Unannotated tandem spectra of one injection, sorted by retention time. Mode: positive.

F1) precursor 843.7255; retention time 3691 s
184.0282 999
185.0618 21
459.2336 57
505.1979 123
506.2551 20
658.6777 27
680.9281 40
681.7476 206
719.6678 53
720.7568 22
783.6196 23
784.6598 29
785.6032 26
825.7423 330
826.7444 24

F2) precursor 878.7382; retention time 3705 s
579.4888 679
580.2156 23
603.5782 999
819.6616 49
861.6509 159

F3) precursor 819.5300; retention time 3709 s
183.9949 999
184.9937 181
186.0380 50
236.0524 23
321.9865 49
445.4656 195
463.4278 460
481.3358 29
547.6035 27
633.6718 21
634.6041 141
673.6407 90
678.7761 85
695.6376 79
759.5868 107
760.5475 66
800.7429 113
801.7091 94
802.4977 69

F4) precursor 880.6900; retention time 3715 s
184.0095 415
579.5137 200
580.4905 625
581.4896 616
603.5649 177
604.5914 676
605.5525 999
606.4771 27
607.6534 28
621.5712 38
739.7008 91
793.5172 25
821.6607 72
862.9226 64
863.7055 312

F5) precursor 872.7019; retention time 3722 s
184.0056 999
590.5393 22
608.5882 44
687.7296 103
710.7194 24
757.6230 38
771.4872 30
785.6141 23
813.7041 37
855.7362 61

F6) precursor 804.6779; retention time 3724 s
184.0080 999
184.8809 52
420.3149 50
533.5532 32
547.5632 26
605.5718 777
619.5996 69
621.6192 32
663.6500 204
745.5023 217
746.5126 40
786.6328 37
787.6479 32

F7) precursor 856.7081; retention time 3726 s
184.0073 999
184.8569 31
281.1246 35
575.4987 50
579.6681 24
580.5775 25
592.4906 27
599.5037 42
601.4740 73
715.6784 124
769.4878 40
796.7059 33
797.6107 43
838.6414 34
839.6276 32

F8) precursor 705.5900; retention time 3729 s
184.0246 999
185.0555 47
579.3807 102
687.6199 145

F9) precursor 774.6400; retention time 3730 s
184.0019 999
184.9544 38
385.2845 47
390.2754 141
589.6373 26
633.5939 139
731.5408 146
756.5731 42

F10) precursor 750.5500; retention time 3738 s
183.9955 97
185.0621 28
266.2835 33
359.2513 62
361.2478 197
364.2368 999
365.2736 69
366.2905 34
386.2980 23
387.2624 441
390.2623 770
391.1404 22
392.2873 279
479.4849 28
609.5165 161
626.6240 36
707.6181 38
732.5423 361
733.3730 26

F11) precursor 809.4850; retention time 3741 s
184.0071 405
184.9759 33
339.9543 124
417.4062 458
434.7544 37
435.4313 999
536.5134 21
537.4775 34
538.4987 31
625.5638 63
626.6143 48
629.5904 29
668.6840 26
684.7311 26
749.5146 437
750.5328 294
753.6182 23
791.7210 79
792.4819 205

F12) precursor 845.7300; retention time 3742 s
184.0112 912
184.9624 219
186.0864 64
235.9616 49
459.3129 48
505.2615 47
506.2331 33
507.2376 106
563.6077 26
585.6512 69
660.7106 177
703.6935 46
704.6972 999
705.6640 43
719.6321 44
721.6711 22
731.5150 61
786.6841 51
787.6572 67
827.1043 40
827.7645 324
828.7194 51

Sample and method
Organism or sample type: Homo sapiens
Acquired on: LTQ Orbitrap Velos
Preparation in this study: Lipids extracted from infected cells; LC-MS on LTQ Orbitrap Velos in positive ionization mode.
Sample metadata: time: 12 h post-infection; material: cells; strain: 2B4; dose: MOI 5; treatment: icSARS-CoV delta ORF6 mutant infection; method: lipidomics, positive ionization, LTQ Orbitrap Velos
Study: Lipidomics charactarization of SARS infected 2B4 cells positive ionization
